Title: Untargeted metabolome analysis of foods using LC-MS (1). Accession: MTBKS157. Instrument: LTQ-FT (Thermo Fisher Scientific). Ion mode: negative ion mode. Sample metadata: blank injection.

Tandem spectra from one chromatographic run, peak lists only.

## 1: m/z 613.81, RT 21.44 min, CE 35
590.60 : 1.00 / 600.72 : 0.57 / 566.94 : 0.46 / 591.36 : 0.45 / 567.58 : 0.43 / 545.90 : 0.22 / 525.97 : 0.20 / 568.75 : 0.13

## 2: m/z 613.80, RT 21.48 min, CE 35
604.65 : 1.00 / 599.70 : 0.56 / 567.72 : 0.54 / 430.04 : 0.47 / 590.22 : 0.47 / 569.66 : 0.32 / 595.74 : 0.08

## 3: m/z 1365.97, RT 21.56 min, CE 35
1206.10 : 1.00

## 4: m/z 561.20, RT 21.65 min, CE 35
514.81 : 1.00 / 458.59 : 0.65 / 529.35 : 0.54 / 537.92 : 0.48 / 542.81 : 0.46 / 322.99 : 0.36 / 524.99 : 0.29 / 539.78 : 0.25 / 226.92 : 0.19 / 515.73 : 0.15 / 544.34 : 0.14 / 540.83 : 0.09

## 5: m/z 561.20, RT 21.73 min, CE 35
542.90 : 1.00 / 487.18 : 0.83 / 552.10 : 0.64 / 516.96 : 0.54 / 515.96 : 0.36 / 532.59 : 0.34 / 544.80 : 0.31 / 538.48 : 0.30

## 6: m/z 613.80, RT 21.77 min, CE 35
568.23 : 1.00 / 567.54 : 0.67 / 595.79 : 0.59 / 583.00 : 0.45 / 487.88 : 0.41 / 538.94 : 0.36 / 600.19 : 0.35 / 590.85 : 0.34 / 468.09 : 0.23 / 307.77 : 0.16 / 585.89 : 0.14 / 570.85 : 0.08 / 605.85 : 0.06 / 581.39 : 0.05

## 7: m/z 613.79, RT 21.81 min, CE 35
595.60 : 1.00 / 569.91 : 0.57 / 567.66 : 0.46 / 603.34 : 0.30 / 590.88 : 0.24 / 520.75 : 0.20 / 566.63 : 0.15 / 546.86 : 0.09 / 613.59 : 0.07 / 516.92 : 0.05

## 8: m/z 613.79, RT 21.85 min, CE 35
595.56 : 1.00 / 604.12 : 0.43 / 568.15 : 0.26 / 581.23 : 0.24 / 606.84 : 0.15 / 599.71 : 0.14 / 540.10 : 0.13 / 589.40 : 0.13 / 558.89 : 0.12 / 582.82 : 0.11 / 613.87 : 0.09 / 578.31 : 0.08 / 559.90 : 0.08 / 569.77 : 0.07

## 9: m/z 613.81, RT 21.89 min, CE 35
549.71 : 1.00 / 595.53 : 0.61 / 613.90 : 0.56 / 568.11 : 0.54 / 567.31 : 0.48 / 591.43 : 0.37 / 585.96 : 0.23 / 596.92 : 0.21 / 569.98 : 0.16 / 523.56 : 0.13 / 575.71 : 0.11 / 307.77 : 0.09

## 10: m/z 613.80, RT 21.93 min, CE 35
567.63 : 1.00 / 581.64 : 0.25 / 525.06 : 0.22 / 595.57 : 0.13 / 566.31 : 0.11 / 548.94 : 0.09 / 550.07 : 0.08 / 612.22 : 0.08 / 589.20 : 0.06 / 590.34 : 0.05

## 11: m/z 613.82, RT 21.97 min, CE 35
595.80 : 1.00 / 577.00 : 0.54 / 591.14 : 0.51 / 555.87 : 0.50 / 604.50 : 0.45 / 571.89 : 0.42 / 583.13 : 0.42 / 578.01 : 0.34 / 541.18 : 0.32 / 569.88 : 0.27 / 479.87 : 0.22 / 567.46 : 0.15 / 549.96 : 0.11

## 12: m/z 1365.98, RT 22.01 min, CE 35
1346.37 : 1.00

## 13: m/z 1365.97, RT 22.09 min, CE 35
1357.18 : 1.00

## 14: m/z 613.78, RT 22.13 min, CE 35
590.19 : 1.00 / 590.85 : 0.49 / 592.16 : 0.48 / 581.28 : 0.44 / 595.90 : 0.39 / 541.07 : 0.36 / 566.79 : 0.32 / 600.30 : 0.25 / 588.33 : 0.21 / 568.95 : 0.15 / 522.79 : 0.15

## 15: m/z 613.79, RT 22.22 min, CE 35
595.89 : 1.00 / 594.80 : 0.65 / 322.22 : 0.59 / 604.39 : 0.44 / 613.72 : 0.36 / 568.05 : 0.27 / 308.06 : 0.16 / 188.97 : 0.12

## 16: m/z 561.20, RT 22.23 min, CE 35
542.80 : 1.00 / 543.95 : 0.33 / 514.67 : 0.31 / 534.08 : 0.28 / 516.77 : 0.27 / 425.90 : 0.24 / 515.89 : 0.23 / 552.35 : 0.23 / 560.99 : 0.22 / 471.78 : 0.21 / 470.80 : 0.21 / 537.35 : 0.20 / 330.63 : 0.18 / 530.36 : 0.12 / 531.92 : 0.11 / 536.09 : 0.10 / 472.52 : 0.09 / 276.03 : 0.05

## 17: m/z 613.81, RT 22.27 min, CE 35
595.93 : 1.00 / 605.03 : 0.54 / 589.70 : 0.43 / 552.04 : 0.36 / 582.38 : 0.35 / 594.70 : 0.22 / 590.47 : 0.21 / 568.11 : 0.14 / 545.95 : 0.14 / 605.76 : 0.08

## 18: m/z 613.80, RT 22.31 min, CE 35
569.98 : 1.00 / 568.23 : 0.58 / 567.09 : 0.50 / 550.45 : 0.22 / 595.58 : 0.18 / 596.27 : 0.17 / 594.76 : 0.07

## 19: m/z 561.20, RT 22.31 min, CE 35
542.77 : 1.00 / 537.64 : 0.37 / 551.87 : 0.34 / 415.91 : 0.34 / 552.91 : 0.23 / 533.88 : 0.19 / 515.85 : 0.17 / 543.89 : 0.16 / 517.72 : 0.15 / 538.41 : 0.13 / 514.90 : 0.11 / 476.87 : 0.07 / 558.80 : 0.06

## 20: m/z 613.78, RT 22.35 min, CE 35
569.84 : 1.00 / 567.81 : 0.78 / 520.93 : 0.53 / 528.24 : 0.50 / 565.49 : 0.47 / 566.57 : 0.45 / 590.29 : 0.38 / 557.95 : 0.34 / 539.93 : 0.33 / 551.70 : 0.31 / 582.49 : 0.29 / 575.48 : 0.28 / 591.17 : 0.24 / 595.72 : 0.19 / 523.72 : 0.17

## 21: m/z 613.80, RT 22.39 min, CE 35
590.61 : 1.00 / 552.26 : 0.95 / 595.83 : 0.78 / 569.37 : 0.75 / 608.13 : 0.66 / 567.14 : 0.49 / 541.39 : 0.43 / 585.90 : 0.43 / 529.99 : 0.30 / 445.23 : 0.24 / 482.99 : 0.22 / 548.94 : 0.22 / 585.14 : 0.20 / 523.70 : 0.18

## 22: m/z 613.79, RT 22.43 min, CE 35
604.18 : 1.00 / 567.73 : 0.68 / 596.09 : 0.67 / 609.19 : 0.60 / 549.92 : 0.59 / 595.23 : 0.58 / 566.72 : 0.47 / 525.96 : 0.34 / 307.89 : 0.31 / 531.95 : 0.23 / 470.00 : 0.22 / 539.69 : 0.18 / 524.22 : 0.17 / 581.30 : 0.16

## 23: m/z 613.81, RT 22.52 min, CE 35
595.65 : 1.00 / 487.30 : 0.60 / 568.05 : 0.57 / 604.70 : 0.54 / 592.75 : 0.44 / 545.99 : 0.34 / 613.97 : 0.28 / 454.80 : 0.28 / 576.96 : 0.27 / 566.87 : 0.23 / 524.04 : 0.14

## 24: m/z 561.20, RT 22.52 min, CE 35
543.04 : 1.00 / 514.88 : 0.57 / 538.01 : 0.29 / 488.76 : 0.21 / 460.39 : 0.17 / 551.61 : 0.16 / 517.18 : 0.11 / 515.89 : 0.10 / 461.66 : 0.08 / 493.71 : 0.07 / 505.80 : 0.07 / 487.13 : 0.06 / 380.23 : 0.06 / 552.38 : 0.04

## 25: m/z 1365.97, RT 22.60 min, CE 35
437.03 : 1.00 / 1205.71 : 0.24

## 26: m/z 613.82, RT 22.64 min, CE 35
567.73 : 1.00 / 596.48 : 0.89 / 469.97 : 0.84 / 568.88 : 0.80 / 586.54 : 0.71 / 523.75 : 0.69 / 595.30 : 0.42 / 558.62 : 0.41 / 570.09 : 0.33 / 498.62 : 0.26

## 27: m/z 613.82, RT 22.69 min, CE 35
567.49 : 1.00 / 577.37 : 0.39 / 590.85 : 0.35 / 595.10 : 0.25 / 590.16 : 0.23 / 521.16 : 0.20 / 572.71 : 0.16 / 593.87 : 0.13 / 526.03 : 0.11 / 584.05 : 0.10 / 538.17 : 0.08 / 604.60 : 0.05

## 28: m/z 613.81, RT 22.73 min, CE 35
613.82 : 1.00 / 590.64 : 0.73 / 596.14 : 0.23 / 556.51 : 0.20 / 567.53 : 0.16 / 549.65 : 0.14 / 582.25 : 0.10 / 569.98 : 0.09

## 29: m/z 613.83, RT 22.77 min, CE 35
586.35 : 1.00 / 604.59 : 0.63 / 569.01 : 0.61 / 566.69 : 0.55 / 582.30 : 0.52 / 525.95 : 0.47 / 567.98 : 0.46 / 551.62 : 0.23 / 572.84 : 0.19 / 504.85 : 0.17 / 440.23 : 0.17 / 529.99 : 0.14 / 290.51 : 0.12 / 523.91 : 0.11 / 583.61 : 0.10 / 549.75 : 0.10

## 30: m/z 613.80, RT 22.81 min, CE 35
567.65 : 1.00 / 522.62 : 0.87 / 475.94 : 0.77 / 590.31 : 0.70 / 604.46 : 0.66 / 570.03 : 0.45 / 595.89 : 0.12 / 595.08 : 0.10

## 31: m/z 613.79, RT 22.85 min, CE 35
590.26 : 1.00 / 516.21 : 0.60 / 594.91 : 0.46 / 582.22 : 0.39 / 559.12 : 0.34 / 595.61 : 0.28 / 569.57 : 0.16 / 481.13 : 0.12

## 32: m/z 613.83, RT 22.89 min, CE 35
590.61 : 1.00 / 567.79 : 0.98 / 595.09 : 0.59 / 592.17 : 0.42 / 526.27 : 0.42 / 592.93 : 0.35 / 577.79 : 0.31 / 453.34 : 0.22 / 505.88 : 0.10 / 596.00 : 0.07 / 564.21 : 0.07 / 529.96 : 0.07 / 571.32 : 0.06

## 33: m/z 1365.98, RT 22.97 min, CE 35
854.51 : 1.00

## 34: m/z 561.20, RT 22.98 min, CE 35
542.93 : 1.00 / 511.98 : 0.82 / 503.92 : 0.78 / 514.95 : 0.41 / 524.72 : 0.32 / 538.76 : 0.30 / 538.15 : 0.18 / 531.85 : 0.18 / 448.55 : 0.18 / 420.27 : 0.15 / 561.05 : 0.14 / 472.85 : 0.11 / 543.87 : 0.10 / 498.60 : 0.10 / 444.26 : 0.08 / 517.85 : 0.08 / 552.25 : 0.07

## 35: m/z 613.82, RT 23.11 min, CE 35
595.86 : 1.00 / 604.78 : 0.75 / 569.93 : 0.55 / 590.67 : 0.44 / 581.32 : 0.34 / 529.84 : 0.23 / 522.99 : 0.20 / 577.87 : 0.19

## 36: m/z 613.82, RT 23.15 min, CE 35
590.68 : 1.00 / 595.71 : 0.74 / 613.75 : 0.35 / 567.73 : 0.30 / 604.98 : 0.23 / 533.53 : 0.21 / 583.88 : 0.21 / 347.74 : 0.18 / 370.24 : 0.18 / 594.22 : 0.16 / 467.64 : 0.07 / 549.69 : 0.05 / 550.84 : 0.04

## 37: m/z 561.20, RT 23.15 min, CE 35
538.48 : 1.00 / 542.90 : 0.85 / 543.90 : 0.71 / 491.54 : 0.53 / 535.35 : 0.43 / 522.76 : 0.40 / 501.92 : 0.39 / 461.77 : 0.35 / 518.00 : 0.35 / 514.64 : 0.34 / 515.89 : 0.28 / 528.94 : 0.27 / 539.87 : 0.25 / 487.21 : 0.21 / 498.97 : 0.18 / 552.40 : 0.18 / 493.45 : 0.16 / 516.70 : 0.12

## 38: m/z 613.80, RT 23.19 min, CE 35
590.48 : 1.00 / 568.05 : 0.47 / 581.27 : 0.33 / 462.06 : 0.19 / 604.91 : 0.18 / 522.82 : 0.15 / 549.90 : 0.14 / 570.12 : 0.11 / 567.12 : 0.09 / 586.00 : 0.09 / 482.94 : 0.08 / 595.81 : 0.05 / 586.76 : 0.03

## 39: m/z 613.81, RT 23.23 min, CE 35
590.68 : 1.00 / 591.87 : 0.66 / 595.35 : 0.28 / 577.85 : 0.18 / 528.91 : 0.16 / 596.02 : 0.14 / 594.23 : 0.13 / 521.03 : 0.08

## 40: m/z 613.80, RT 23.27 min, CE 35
604.40 : 1.00 / 595.64 : 1.00 / 526.26 : 0.33 / 541.93 : 0.33 / 594.86 : 0.29 / 575.36 : 0.24 / 569.92 : 0.23 / 591.42 : 0.19 / 523.18 : 0.14 / 440.15 : 0.09

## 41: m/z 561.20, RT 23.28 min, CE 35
543.05 : 1.00 / 552.22 : 0.81 / 551.45 : 0.66 / 514.67 : 0.48 / 539.16 : 0.35 / 401.05 : 0.25 / 538.37 : 0.22 / 361.21 : 0.21 / 541.47 : 0.21 / 534.15 : 0.19 / 528.24 : 0.17 / 473.56 : 0.10 / 553.15 : 0.10 / 516.95 : 0.06 / 560.96 : 0.06 / 499.95 : 0.05

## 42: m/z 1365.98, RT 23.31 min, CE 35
1361.62 : 1.00

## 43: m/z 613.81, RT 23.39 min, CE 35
595.47 : 1.00 / 605.52 : 0.82 / 590.97 : 0.80 / 518.05 : 0.64 / 569.98 : 0.54 / 551.86 : 0.34 / 539.97 : 0.29 / 567.68 : 0.16 / 571.02 : 0.10 / 538.77 : 0.08

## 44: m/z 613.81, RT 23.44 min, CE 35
567.54 : 1.00 / 499.18 : 0.61 / 569.15 : 0.57 / 597.23 : 0.40 / 590.14 : 0.21 / 569.87 : 0.18 / 592.59 : 0.16 / 595.10 : 0.15 / 511.92 : 0.12 / 467.86 : 0.12 / 613.79 : 0.06

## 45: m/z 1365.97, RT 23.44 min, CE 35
1206.14 : 1.00

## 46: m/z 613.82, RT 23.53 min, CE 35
591.12 : 1.00 / 544.59 : 0.92 / 577.03 : 0.65 / 569.96 : 0.59 / 581.28 : 0.53 / 553.15 : 0.31 / 457.68 : 0.29 / 567.59 : 0.26 / 539.96 : 0.20 / 570.99 : 0.20 / 559.66 : 0.19 / 595.64 : 0.12

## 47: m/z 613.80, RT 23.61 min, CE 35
555.87 : 1.00 / 567.92 : 0.76 / 564.24 : 0.59 / 541.42 : 0.54 / 599.79 : 0.51 / 570.52 : 0.49 / 605.78 : 0.42 / 468.08 : 0.35 / 575.56 : 0.30

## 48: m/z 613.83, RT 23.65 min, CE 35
581.81 : 1.00 / 540.74 : 0.30 / 488.79 : 0.28 / 605.46 : 0.26 / 595.35 : 0.23 / 604.54 : 0.23 / 568.82 : 0.15 / 567.79 : 0.09 / 570.68 : 0.07 / 511.87 : 0.04 / 366.07 : 0.04 / 596.00 : 0.03

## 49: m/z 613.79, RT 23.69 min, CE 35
604.80 : 1.00 / 590.24 : 0.49 / 571.72 : 0.36 / 568.15 : 0.34 / 426.03 : 0.23 / 469.96 : 0.21 / 530.28 : 0.20 / 503.10 : 0.19 / 595.84 : 0.13

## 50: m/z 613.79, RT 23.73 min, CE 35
596.05 : 1.00 / 606.04 : 0.70 / 575.38 : 0.70 / 503.67 : 0.65 / 613.87 : 0.62 / 568.06 : 0.43 / 577.47 : 0.43 / 533.86 : 0.36 / 525.94 : 0.34 / 557.46 : 0.21 / 524.36 : 0.19

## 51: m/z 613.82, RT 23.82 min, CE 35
568.00 : 1.00 / 590.34 : 0.86 / 444.53 : 0.22 / 595.05 : 0.21 / 539.01 : 0.18 / 586.66 : 0.17 / 450.13 : 0.16 / 484.69 : 0.13 / 591.31 : 0.11 / 587.69 : 0.10 / 523.64 : 0.06

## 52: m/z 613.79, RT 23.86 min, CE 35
595.74 : 1.00 / 527.45 : 0.92 / 581.21 : 0.71 / 590.74 : 0.33 / 455.80 : 0.33 / 510.20 : 0.28 / 605.54 : 0.26 / 552.16 : 0.23 / 556.70 : 0.23 / 568.66 : 0.22 / 523.75 : 0.21 / 468.02 : 0.17 / 513.50 : 0.14 / 371.41 : 0.11 / 593.92 : 0.09 / 553.44 : 0.08

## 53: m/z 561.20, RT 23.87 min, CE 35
514.98 : 1.00 / 470.92 : 0.48 / 543.05 : 0.44 / 537.64 : 0.37 / 476.93 : 0.25 / 415.00 : 0.20 / 515.99 : 0.17 / 489.46 : 0.11 / 529.39 : 0.07 / 397.04 : 0.06 / 373.39 : 0.04 / 322.97 : 0.04 / 285.09 : 0.04 / 552.09 : 0.04

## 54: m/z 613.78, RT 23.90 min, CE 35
604.35 : 1.00 / 595.88 : 0.42 / 538.96 : 0.41 / 594.75 : 0.35 / 591.46 : 0.31 / 566.87 : 0.27 / 605.37 : 0.19 / 575.64 : 0.18 / 568.50 : 0.15 / 587.41 : 0.13 / 529.92 : 0.10 / 589.95 : 0.07 / 577.46 : 0.05

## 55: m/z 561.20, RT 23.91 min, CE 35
551.71 : 1.00 / 538.95 : 0.73 / 541.05 : 0.61 / 515.40 : 0.39 / 528.24 : 0.35 / 542.58 : 0.25 / 552.41 : 0.23 / 517.49 : 0.22 / 403.19 : 0.22 / 445.93 : 0.19 / 464.02 : 0.16 / 526.00 : 0.09 / 543.97 : 0.08 / 561.27 : 0.07

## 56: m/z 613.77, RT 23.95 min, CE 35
595.85 : 1.00 / 570.85 : 0.24 / 566.62 : 0.22 / 613.69 : 0.21 / 582.02 : 0.21 / 567.73 : 0.20 / 549.92 : 0.20 / 570.22 : 0.19 / 468.38 : 0.07 / 507.06 : 0.06

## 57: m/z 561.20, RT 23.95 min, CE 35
514.77 : 1.00 / 472.51 : 0.59 / 537.86 : 0.38 / 517.63 : 0.30 / 471.71 : 0.23 / 529.47 : 0.23 / 473.98 : 0.19 / 542.88 : 0.18 / 486.90 : 0.18 / 469.24 : 0.11 / 525.02 : 0.10 / 276.98 : 0.09

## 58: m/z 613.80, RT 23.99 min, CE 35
595.59 : 1.00 / 568.03 : 0.56 / 495.89 : 0.43 / 475.95 : 0.27 / 568.89 : 0.24 / 544.80 : 0.22 / 591.21 : 0.20 / 592.67 : 0.17 / 552.22 : 0.15

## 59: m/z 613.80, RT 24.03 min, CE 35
590.98 : 1.00 / 595.01 : 0.30 / 495.10 : 0.25 / 592.49 : 0.24 / 604.35 : 0.24 / 577.67 : 0.19 / 595.86 : 0.19 / 568.10 : 0.17 / 523.35 : 0.15 / 540.27 : 0.10 / 545.71 : 0.09 / 524.74 : 0.08 / 571.65 : 0.07

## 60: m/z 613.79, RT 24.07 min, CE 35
570.44 : 1.00 / 595.50 : 0.52 / 521.84 : 0.46 / 455.74 : 0.39 / 466.98 : 0.31 / 554.62 : 0.22 / 567.30 : 0.18 / 568.01 : 0.10

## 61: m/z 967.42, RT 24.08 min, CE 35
806.48 : 1.00 / 921.76 : 0.60 / 310.50 : 0.30

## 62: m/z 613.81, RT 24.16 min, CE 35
518.40 : 1.00 / 596.01 : 0.93 / 567.61 : 0.84 / 530.03 : 0.72 / 538.92 : 0.65 / 599.28 : 0.43 / 590.85 : 0.31 / 544.91 : 0.27 / 605.42 : 0.22 / 611.47 : 0.16 / 569.51 : 0.08

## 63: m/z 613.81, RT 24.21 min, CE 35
591.35 : 1.00 / 525.78 : 0.84 / 595.73 : 0.47 / 567.03 : 0.45 / 450.22 : 0.43 / 613.63 : 0.36 / 589.91 : 0.33 / 604.95 : 0.29 / 567.81 : 0.28 / 526.92 : 0.18 / 570.31 : 0.16 / 527.74 : 0.10

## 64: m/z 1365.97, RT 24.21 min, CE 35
1206.31 : 1.00

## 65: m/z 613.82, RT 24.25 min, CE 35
595.85 : 1.00 / 567.75 : 0.80 / 556.86 : 0.51 / 592.27 : 0.43 / 527.21 : 0.42 / 566.98 : 0.37 / 516.87 : 0.36 / 596.72 : 0.28 / 585.94 : 0.27 / 550.85 : 0.24 / 591.45 : 0.17 / 538.95 : 0.11 / 599.70 : 0.10

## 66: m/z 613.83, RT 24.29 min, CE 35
591.58 : 1.00 / 582.89 : 0.85 / 595.54 : 0.69 / 593.52 : 0.60 / 581.94 : 0.54 / 567.71 : 0.42 / 596.26 : 0.42 / 468.20 : 0.33 / 467.38 : 0.32 / 583.64 : 0.27 / 568.83 : 0.27 / 472.10 : 0.13 / 596.90 : 0.12 / 580.23 : 0.11 / 539.65 : 0.10 / 577.87 : 0.08 / 375.47 : 0.08 / 538.10 : 0.06

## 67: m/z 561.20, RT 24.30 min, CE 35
514.96 : 1.00 / 528.95 : 0.97 / 537.99 : 0.63 / 492.96 : 0.63 / 499.38 : 0.46 / 515.84 : 0.43 / 546.26 : 0.38 / 542.60 : 0.36 / 496.67 : 0.31 / 489.85 : 0.27 / 534.60 : 0.25 / 544.21 : 0.24 / 465.00 : 0.24 / 473.69 : 0.15 / 516.98 : 0.13 / 504.90 : 0.10 / 543.57 : 0.07

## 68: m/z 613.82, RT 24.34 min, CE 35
586.26 : 1.00 / 595.99 : 0.43 / 565.89 : 0.38 / 583.23 : 0.32 / 329.06 : 0.32 / 567.18 : 0.22 / 570.72 : 0.19 / 596.64 : 0.16 / 506.99 : 0.11 / 567.90 : 0.08 / 549.84 : 0.07 / 595.00 : 0.06 / 599.01 : 0.06 / 563.41 : 0.05 / 581.83 : 0.05

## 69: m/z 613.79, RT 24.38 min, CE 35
517.96 : 1.00 / 550.08 : 0.79 / 613.66 : 0.70 / 558.47 : 0.67 / 595.61 : 0.64 / 424.03 : 0.63 / 590.30 : 0.60 / 591.46 : 0.60 / 570.71 : 0.55 / 524.40 : 0.54 / 539.94 : 0.47 / 596.48 : 0.47 / 567.73 : 0.44 / 556.96 : 0.21 / 304.04 : 0.20 / 568.85 : 0.16

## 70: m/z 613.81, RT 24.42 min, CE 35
584.83 : 1.00 / 496.83 : 0.63 / 595.84 : 0.38 / 545.82 : 0.35 / 567.88 : 0.32 / 570.49 : 0.29 / 527.90 : 0.25 / 551.62 : 0.24 / 467.83 : 0.15 / 524.08 : 0.13 / 596.96 : 0.13 / 581.99 : 0.11 / 310.84 : 0.09

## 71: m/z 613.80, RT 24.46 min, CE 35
567.78 : 1.00 / 591.55 : 0.56 / 529.03 : 0.42 / 576.69 : 0.30 / 580.17 : 0.24 / 521.71 : 0.17 / 613.84 : 0.16 / 554.76 : 0.13

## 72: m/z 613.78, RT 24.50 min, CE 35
567.35 : 1.00 / 595.80 : 0.62 / 587.71 : 0.50 / 370.21 : 0.36 / 586.52 : 0.35 / 606.81 : 0.27 / 565.71 : 0.19 / 545.10 : 0.13 / 596.68 : 0.12 / 590.84 : 0.11 / 612.25 : 0.09 / 525.86 : 0.07 / 585.23 : 0.07 / 398.84 : 0.06

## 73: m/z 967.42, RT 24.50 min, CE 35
735.29 : 1.00 / 891.20 : 0.74 / 948.76 : 0.40 / 806.80 : 0.38

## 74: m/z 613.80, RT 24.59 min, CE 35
590.83 : 1.00 / 567.23 : 0.68 / 567.91 : 0.59 / 577.91 : 0.57 / 590.22 : 0.39 / 604.38 : 0.34 / 584.50 : 0.20 / 510.06 : 0.17 / 595.99 : 0.07 / 568.98 : 0.07 / 450.06 : 0.05
